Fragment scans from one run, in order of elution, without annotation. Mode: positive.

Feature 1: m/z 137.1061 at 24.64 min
(79.054,0.19), (120.081,0.50), (121.089,0.71), (122.084,0.24), (137.109,1.00)

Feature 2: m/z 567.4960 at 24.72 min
(90.977,0.22), (158.965,0.10), (226.952,1.00), (227.956,0.05), (567.496,0.13)

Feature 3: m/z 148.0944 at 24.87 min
(62.929,0.05), (64.927,1.00), (77.039,0.09), (105.954,0.17), (120.081,0.04), (123.965,0.63), (133.960,0.87), (135.105,0.04), (148.095,0.08)

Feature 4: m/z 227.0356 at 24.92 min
(90.977,1.00), (162.993,0.08), (172.988,0.11)

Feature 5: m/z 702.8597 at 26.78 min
(90.976,0.34), (158.965,0.06), (226.952,1.00), (294.940,0.11), (362.926,0.22), (430.913,0.05)

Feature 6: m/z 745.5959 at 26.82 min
(226.951,0.04), (745.595,1.00)

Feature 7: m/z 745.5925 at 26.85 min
(90.977,0.04), (745.594,1.00)

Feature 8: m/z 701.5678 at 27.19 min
(90.977,0.30), (158.964,0.05), (226.952,1.00), (294.939,0.08), (362.926,0.22), (430.912,0.08), (701.568,0.75)

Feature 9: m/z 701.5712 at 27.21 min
(90.977,0.28), (158.964,0.05), (226.952,1.00), (294.939,0.10), (362.927,0.21), (430.913,0.09), (701.569,0.74)

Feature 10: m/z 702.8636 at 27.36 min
(90.977,0.39), (158.965,0.12), (226.952,1.00), (227.956,0.03), (288.922,0.02), (294.939,0.10), (362.927,0.22), (430.914,0.08)

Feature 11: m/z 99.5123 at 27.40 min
(57.935,0.18), (59.930,0.09), (72.937,0.38), (77.999,0.29), (78.999,0.24), (81.937,0.17), (82.996,0.16), (87.004,1.00), (88.004,0.39), (89.002,0.23), (96.009,0.20), (97.009,0.30), (98.000,0.10), (98.007,0.13)

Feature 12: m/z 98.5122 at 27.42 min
(55.935,0.13), (57.935,0.08), (68.994,0.07), (72.937,0.39), (77.999,0.49), (78.999,0.10), (81.938,0.25), (82.997,0.20), (86.006,0.05), (87.004,1.00), (88.004,0.22), (96.009,0.19), (97.000,0.05), (97.010,0.20)

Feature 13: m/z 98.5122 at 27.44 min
(55.934,0.05), (68.993,0.08), (72.937,0.27), (77.999,0.55), (78.999,0.06), (81.937,0.16), (82.997,0.27), (83.997,0.04), (86.006,0.05), (87.004,1.00), (88.004,0.12), (96.009,0.16), (97.000,0.05), (97.009,0.08)

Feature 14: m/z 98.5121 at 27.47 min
(55.934,0.05), (68.993,0.04), (72.937,0.23), (77.001,0.02), (77.999,0.47), (78.999,0.05), (81.937,0.16), (82.996,0.24), (86.006,0.05), (87.004,1.00), (88.004,0.06), (96.010,0.16), (97.000,0.04), (97.010,0.05)

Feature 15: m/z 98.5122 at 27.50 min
(55.934,0.05), (68.993,0.08), (72.937,0.27), (77.001,0.02), (77.999,0.53), (78.999,0.04), (81.937,0.15), (82.997,0.28), (86.006,0.05), (87.004,1.00), (88.004,0.08), (96.010,0.15), (97.000,0.05), (97.010,0.05)

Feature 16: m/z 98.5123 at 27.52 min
(55.934,0.03), (68.993,0.08), (72.937,0.27), (77.001,0.03), (77.999,0.52), (78.999,0.05), (81.938,0.16), (82.997,0.28), (86.006,0.05), (87.004,1.00), (88.004,0.06), (96.009,0.15), (97.000,0.04), (97.010,0.05)

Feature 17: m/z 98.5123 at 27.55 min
(55.935,0.04), (68.994,0.07), (72.937,0.25), (77.001,0.03), (77.999,0.56), (78.999,0.02), (81.938,0.14), (82.997,0.25), (86.006,0.06), (87.004,1.00), (88.004,0.07), (96.009,0.16), (97.000,0.05), (97.010,0.03)

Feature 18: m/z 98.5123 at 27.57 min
(55.935,0.03), (68.993,0.09), (72.937,0.26), (77.001,0.03), (77.999,0.54), (78.999,0.03), (81.937,0.15), (82.997,0.29), (86.006,0.05), (87.004,1.00), (88.005,0.05), (96.010,0.15), (97.000,0.05), (97.009,0.04)

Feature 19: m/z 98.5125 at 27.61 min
(55.935,0.09), (68.994,0.06), (72.937,0.42), (77.001,0.03), (77.999,0.47), (78.999,0.04), (81.938,0.19), (82.997,0.18), (86.007,0.05), (87.004,1.00), (88.005,0.05), (96.010,0.15), (97.000,0.03), (97.010,0.04)

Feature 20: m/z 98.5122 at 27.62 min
(55.934,0.04), (68.993,0.09), (72.937,0.28), (77.001,0.03), (77.999,0.51), (78.999,0.03), (81.937,0.14), (82.996,0.28), (86.006,0.05), (87.004,1.00), (88.005,0.04), (96.009,0.15), (97.000,0.04), (97.010,0.03)

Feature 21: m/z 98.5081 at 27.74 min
(55.935,0.04), (68.994,0.05), (72.937,0.28), (77.001,0.02), (77.999,0.44), (78.999,0.02), (81.938,0.16), (82.997,0.19), (86.006,0.04), (87.004,1.00), (88.005,0.04), (90.948,0.02), (96.010,0.19), (97.000,0.05)

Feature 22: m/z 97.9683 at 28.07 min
(55.934,0.09), (72.937,0.30), (77.999,0.31), (81.937,0.16), (82.996,0.17), (86.006,0.09), (87.004,1.00), (96.010,0.23)

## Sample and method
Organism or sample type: Pseudo-nitzschia multistriata
MS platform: Bruker Daltonics maXis series
Run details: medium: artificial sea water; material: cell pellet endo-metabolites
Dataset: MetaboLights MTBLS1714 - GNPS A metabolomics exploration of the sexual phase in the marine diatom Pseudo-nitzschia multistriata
